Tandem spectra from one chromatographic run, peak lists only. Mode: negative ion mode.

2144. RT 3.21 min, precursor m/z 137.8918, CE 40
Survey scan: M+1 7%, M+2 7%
79.957 98 / 94.981 59 / 120.960 88 / 137.892 1000

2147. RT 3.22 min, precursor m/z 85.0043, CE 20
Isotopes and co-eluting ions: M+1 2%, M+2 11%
52.670 892 / 77.415 917 / 77.943 1000

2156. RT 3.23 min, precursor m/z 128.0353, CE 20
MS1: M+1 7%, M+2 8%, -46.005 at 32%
127.875 24 / 127.888 26 / 127.899 40 / 128.035 1000

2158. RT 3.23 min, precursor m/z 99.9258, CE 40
58.591 30 / 65.235 27 / 65.608 28 / 66.310 26 / 82.436 30 / 84.605 30 / 99.926 1000

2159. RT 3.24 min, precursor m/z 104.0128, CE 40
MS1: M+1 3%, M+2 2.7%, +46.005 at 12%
51.430 41 / 59.570 41 / 84.138 43 / 84.864 45 / 98.548 41 / 104.013 1000

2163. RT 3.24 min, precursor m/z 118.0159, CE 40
66.010 92 / 74.025 88 / 89.998 38 / 90.010 305 / 100.926 709 / 118.016 1000

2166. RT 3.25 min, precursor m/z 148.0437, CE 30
61.989 817 / 65.195 897 / 82.659 1000 / 90.219 919 / 93.299 915 / 139.874 877

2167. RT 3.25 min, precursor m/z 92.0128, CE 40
56.004 228 / 65.015 1000 / 66.010 942 / 66.080 234

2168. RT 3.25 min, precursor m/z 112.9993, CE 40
68.996 1000 / 112.999 389

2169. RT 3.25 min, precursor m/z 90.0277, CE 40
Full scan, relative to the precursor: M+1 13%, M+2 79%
69.091 114 / 90.028 1000

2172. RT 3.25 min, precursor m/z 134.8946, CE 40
66.010 47 / 92.025 5 / 93.021 25 / 99.926 48 / 108.032 29 / 134.895 1000

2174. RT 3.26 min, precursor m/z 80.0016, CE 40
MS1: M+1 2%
57.924 22 / 80.002 1000

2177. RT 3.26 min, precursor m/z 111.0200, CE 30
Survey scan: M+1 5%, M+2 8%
68.026 167 / 111.020 1000

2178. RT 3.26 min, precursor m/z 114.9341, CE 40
71.050 20 / 84.939 59 / 86.954 25 / 97.931 221 / 99.926 130 / 114.934 1000

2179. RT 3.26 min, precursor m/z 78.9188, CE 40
58.712 47 / 66.534 48 / 74.460 49 / 74.833 49 / 78.919 1000

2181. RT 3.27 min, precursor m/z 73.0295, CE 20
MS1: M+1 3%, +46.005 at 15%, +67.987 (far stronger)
71.912 1000

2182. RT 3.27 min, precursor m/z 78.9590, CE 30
62.725 160 / 75.633 165 / 78.959 1000

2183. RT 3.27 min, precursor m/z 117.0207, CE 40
99.926 1000 / 117.021 157

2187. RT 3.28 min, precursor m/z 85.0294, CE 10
57.993 300 / 85.030 1000

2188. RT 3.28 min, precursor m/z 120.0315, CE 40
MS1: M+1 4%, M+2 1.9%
54.015 447 / 66.010 502 / 92.027 859 / 93.021 773 / 94.024 1000

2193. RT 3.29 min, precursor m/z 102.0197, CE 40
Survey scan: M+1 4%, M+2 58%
74.025 389 / 102.020 1000

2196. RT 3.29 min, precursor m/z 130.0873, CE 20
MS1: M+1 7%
130.053 9 / 130.087 1000 / 130.128 6

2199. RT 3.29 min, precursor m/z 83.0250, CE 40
58.622 87 / 64.223 65 / 68.002 91 / 81.255 73 / 83.025 1000

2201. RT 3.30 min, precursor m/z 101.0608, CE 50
52.996 144 / 83.931 166 / 101.061 1000

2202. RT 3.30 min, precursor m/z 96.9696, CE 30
78.959 1000 / 96.970 801

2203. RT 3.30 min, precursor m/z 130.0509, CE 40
130.030 9 / 130.087 1000

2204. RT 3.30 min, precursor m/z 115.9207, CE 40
72.046 44 / 74.025 214 / 99.926 320 / 104.035 23 / 115.921 1000

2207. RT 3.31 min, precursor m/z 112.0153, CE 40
68.002 147 / 90.929 70 / 112.015 1000

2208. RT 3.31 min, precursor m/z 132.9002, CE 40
66.010 43 / 100.933 48 / 115.921 94 / 132.900 1000

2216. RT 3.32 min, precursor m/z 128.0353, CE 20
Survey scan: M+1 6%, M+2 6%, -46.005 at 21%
127.898 31 / 128.035 1000

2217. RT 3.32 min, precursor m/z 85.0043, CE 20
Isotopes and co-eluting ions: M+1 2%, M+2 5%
52.094 1000

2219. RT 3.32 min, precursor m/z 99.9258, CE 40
53.923 29 / 81.912 27 / 92.131 29 / 93.659 27 / 99.926 1000

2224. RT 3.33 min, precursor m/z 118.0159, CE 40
66.010 70 / 74.025 105 / 90.010 269 / 100.926 821 / 118.016 1000

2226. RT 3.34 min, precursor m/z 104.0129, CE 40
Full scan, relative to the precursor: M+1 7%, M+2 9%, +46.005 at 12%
79.214 369 / 80.303 308 / 82.953 320 / 94.094 335 / 104.013 1000

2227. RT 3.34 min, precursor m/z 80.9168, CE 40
66.835 45 / 72.183 35 / 80.917 1000

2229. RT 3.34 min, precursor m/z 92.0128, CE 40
51.024 222 / 65.015 950 / 66.010 1000 / 92.014 383

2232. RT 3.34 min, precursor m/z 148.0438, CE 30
57.756 776 / 61.989 917 / 62.986 1000 / 79.845 636 / 94.838 577

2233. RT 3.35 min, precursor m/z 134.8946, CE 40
66.010 45 / 93.021 21 / 99.926 49 / 108.032 25 / 134.895 1000

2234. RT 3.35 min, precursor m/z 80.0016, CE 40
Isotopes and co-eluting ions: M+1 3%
55.531 18 / 57.596 22 / 63.669 23 / 68.902 20 / 80.002 1000

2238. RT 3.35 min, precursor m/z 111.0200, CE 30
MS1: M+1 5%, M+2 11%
68.026 84 / 111.020 1000

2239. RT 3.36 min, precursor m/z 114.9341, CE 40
72.025 16 / 84.939 78 / 86.954 27 / 88.029 18 / 97.931 259 / 99.926 109 / 114.934 1000

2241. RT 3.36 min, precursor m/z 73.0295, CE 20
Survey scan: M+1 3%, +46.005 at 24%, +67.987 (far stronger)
69.330 1000

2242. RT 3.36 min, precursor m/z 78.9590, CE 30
50.362 155 / 78.959 1000

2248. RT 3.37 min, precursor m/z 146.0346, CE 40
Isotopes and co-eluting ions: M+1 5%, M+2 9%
61.989 251 / 66.010 1000 / 92.013 158 / 118.016 311 / 119.024 266 / 130.869 136 / 146.036 839

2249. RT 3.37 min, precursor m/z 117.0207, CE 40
99.926 1000 / 117.021 245

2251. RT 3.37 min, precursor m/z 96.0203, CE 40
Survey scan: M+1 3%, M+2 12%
59.024 64 / 63.238 72 / 65.091 73 / 96.020 1000

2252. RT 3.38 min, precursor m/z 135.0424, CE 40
99.926 1000 / 135.042 133

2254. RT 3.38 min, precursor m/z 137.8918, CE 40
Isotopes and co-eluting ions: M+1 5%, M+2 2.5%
100.926 51 / 137.892 1000

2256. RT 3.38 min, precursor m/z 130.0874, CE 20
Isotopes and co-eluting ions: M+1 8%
129.870 15 / 129.893 100 / 130.041 10 / 130.054 11 / 130.088 1000 / 130.128 8

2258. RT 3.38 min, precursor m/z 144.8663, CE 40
66.010 52 / 71.050 11 / 74.940 11 / 81.928 11 / 106.061 11 / 117.021 11 / 118.016 14 / 119.094 9 / 129.870 23 / 132.899 9 / 144.870 1000

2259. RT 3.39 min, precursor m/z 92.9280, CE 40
51.053 5 / 51.968 6 / 65.014 88 / 66.010 55 / 92.928 1000

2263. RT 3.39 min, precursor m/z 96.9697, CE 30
78.959 1000 / 96.970 682

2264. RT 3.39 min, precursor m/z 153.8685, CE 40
88.001 49 / 136.084 40 / 153.869 1000

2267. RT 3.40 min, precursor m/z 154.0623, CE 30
58.789 766 / 61.132 984 / 61.552 1000 / 154.062 939

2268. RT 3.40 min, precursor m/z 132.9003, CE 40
66.010 11 / 71.014 8 / 97.931 50 / 132.900 1000

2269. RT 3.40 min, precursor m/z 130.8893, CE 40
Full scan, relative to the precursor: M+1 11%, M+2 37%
87.045 13 / 126.840 10 / 130.889 1000

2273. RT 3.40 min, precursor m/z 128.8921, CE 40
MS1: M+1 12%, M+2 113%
52.245 10 / 74.492 11 / 128.892 1000

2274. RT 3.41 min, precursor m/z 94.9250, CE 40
76.970 68 / 94.925 1000

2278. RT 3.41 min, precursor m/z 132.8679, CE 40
66.010 12 / 84.043 6 / 97.931 52 / 115.004 9 / 132.868 1000

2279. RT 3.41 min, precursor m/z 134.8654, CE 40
66.010 242 / 93.021 116 / 99.926 829 / 108.032 135 / 134.867 1000

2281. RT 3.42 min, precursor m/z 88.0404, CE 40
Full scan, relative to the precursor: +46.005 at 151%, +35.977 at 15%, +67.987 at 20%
62.010 215 / 88.040 1000

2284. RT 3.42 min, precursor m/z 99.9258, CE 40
99.904 6 / 99.926 1000 / 99.953 8

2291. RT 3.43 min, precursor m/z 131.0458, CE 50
69.035 133 / 71.007 116 / 87.045 1000 / 118.067 115 / 131.045 452

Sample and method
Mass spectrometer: Thermo Orbitrap Exploris 120
Sample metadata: run type: pooled QC; material: Colon; chromatography: HILIC; Atlantis Premier BEH Z-HILIC Column (2.1 × 100 mm, 1.7 μm)
Study: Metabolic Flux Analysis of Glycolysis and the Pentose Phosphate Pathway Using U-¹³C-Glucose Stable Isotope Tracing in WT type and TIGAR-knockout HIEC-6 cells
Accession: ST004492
